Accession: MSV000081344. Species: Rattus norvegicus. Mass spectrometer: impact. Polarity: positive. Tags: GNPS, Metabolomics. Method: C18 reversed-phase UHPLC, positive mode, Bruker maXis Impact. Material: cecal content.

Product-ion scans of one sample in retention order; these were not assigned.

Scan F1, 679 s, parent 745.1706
m=409.2603 h=0.116
m=447.2849 h=0.085
m=467.3032 h=0.135
m=496.3246 h=0.099
m=505.3288 h=0.088
m=525.3452 h=0.095
m=726.1448 h=0.080
m=737.4921 h=0.079
m=741.1549 h=0.107
m=741.4941 h=0.816
m=741.8284 h=0.628
m=742.1605 h=0.209
m=742.5020 h=0.109
m=745.1701 h=1.000

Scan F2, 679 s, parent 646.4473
m=117.0900 h=0.539
m=175.1302 h=0.351
m=380.2379 h=0.473
m=389.2422 h=0.642
m=409.2629 h=0.376
m=438.2815 h=0.398
m=447.2866 h=0.674
m=467.2995 h=0.551
m=505.3288 h=0.810
m=563.3710 h=0.503
m=621.4086 h=0.506
m=643.4301 h=0.852
m=643.7580 h=1.000
m=644.0995 h=0.529

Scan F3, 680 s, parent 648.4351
m=117.0895 h=0.065
m=175.1283 h=0.036
m=380.2435 h=0.037
m=389.2456 h=0.076
m=409.2631 h=0.059
m=438.2831 h=0.064
m=438.7830 h=0.050
m=447.2864 h=0.080
m=467.3041 h=0.040
m=496.3251 h=0.041
m=505.3297 h=0.053
m=563.3704 h=0.066
m=621.4099 h=0.065
m=648.4353 h=1.000

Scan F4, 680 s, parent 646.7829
m=117.0906 h=0.465
m=371.2373 h=0.458
m=380.2423 h=0.443
m=389.2452 h=0.862
m=409.2645 h=0.672
m=438.2829 h=0.535
m=447.2856 h=0.809
m=467.3056 h=0.392
m=496.3264 h=0.546
m=505.3287 h=1.000
m=563.3689 h=0.689
m=621.4112 h=0.767
m=643.4337 h=0.396
m=643.7678 h=0.615

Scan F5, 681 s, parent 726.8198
m=117.0890 h=0.061
m=175.1299 h=0.053
m=389.2441 h=0.061
m=409.2603 h=0.054
m=410.2516 h=0.052
m=438.2803 h=0.044
m=439.2678 h=0.045
m=447.2830 h=0.046
m=468.2949 h=0.085
m=555.3550 h=0.044
m=563.3688 h=0.045
m=621.4108 h=0.044
m=681.4297 h=0.045
m=726.8182 h=1.000

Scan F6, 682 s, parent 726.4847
m=117.0891 h=0.053
m=175.1298 h=0.045
m=381.2291 h=0.027
m=391.2252 h=0.027
m=409.7620 h=0.027
m=438.7819 h=0.028
m=439.2728 h=0.035
m=447.2910 h=0.042
m=468.2965 h=0.031
m=497.3121 h=0.035
m=563.3675 h=0.034
m=621.4105 h=0.034
m=679.4488 h=0.034
m=726.4841 h=1.000

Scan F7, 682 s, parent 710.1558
m=99.0787 h=0.515
m=115.0723 h=0.546
m=117.0892 h=0.710
m=157.1186 h=0.535
m=175.1284 h=0.619
m=389.2448 h=0.646
m=405.2347 h=0.503
m=446.2803 h=0.512
m=447.2868 h=0.558
m=505.3259 h=0.546
m=563.3669 h=0.683
m=679.4506 h=0.669
m=707.1384 h=1.000
m=707.4727 h=0.835

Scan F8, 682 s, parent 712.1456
m=117.0879 h=0.046
m=175.1299 h=0.057
m=347.2008 h=0.043
m=389.2444 h=0.052
m=409.2631 h=0.058
m=417.2587 h=0.040
m=446.7822 h=0.041
m=453.2916 h=0.039
m=463.2812 h=0.039
m=475.2953 h=0.057
m=482.3098 h=0.040
m=505.3286 h=0.071
m=621.4120 h=0.050
m=712.1413 h=1.000

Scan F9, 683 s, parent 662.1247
m=117.0883 h=0.645
m=158.9623 h=0.661
m=389.2476 h=1.000
m=402.2574 h=0.707
m=409.2598 h=0.725
m=431.2713 h=0.621
m=433.2726 h=0.949
m=438.2806 h=0.954
m=447.2855 h=0.827
m=460.2986 h=0.869
m=491.3121 h=0.786
m=505.3259 h=0.871
m=549.3531 h=0.678
m=607.3946 h=0.715

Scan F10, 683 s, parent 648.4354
m=117.0891 h=0.043
m=175.1309 h=0.034
m=380.2403 h=0.045
m=389.2462 h=0.054
m=409.2595 h=0.042
m=438.2843 h=0.050
m=447.2890 h=0.073
m=467.3070 h=0.046
m=496.3207 h=0.033
m=505.3285 h=0.062
m=525.3453 h=0.037
m=563.3692 h=0.060
m=621.4111 h=0.075
m=648.4358 h=1.000

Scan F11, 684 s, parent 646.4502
m=117.0899 h=0.464
m=175.1292 h=0.527
m=313.1938 h=0.356
m=380.2413 h=0.480
m=389.2468 h=0.745
m=409.2607 h=0.563
m=438.2809 h=0.673
m=447.2879 h=1.000
m=467.3060 h=0.511
m=467.8070 h=0.328
m=496.3229 h=0.352
m=505.3268 h=0.755
m=563.3661 h=0.807
m=621.4116 h=0.672

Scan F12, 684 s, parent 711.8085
m=117.0885 h=0.040
m=409.2599 h=0.028
m=417.2606 h=0.033
m=431.2740 h=0.026
m=438.2827 h=0.031
m=446.2798 h=0.048
m=447.2852 h=0.046
m=463.2798 h=0.030
m=475.3000 h=0.034
m=505.3277 h=0.034
m=621.4128 h=0.042
m=679.4511 h=0.036
m=695.4468 h=0.030
m=711.8096 h=1.000
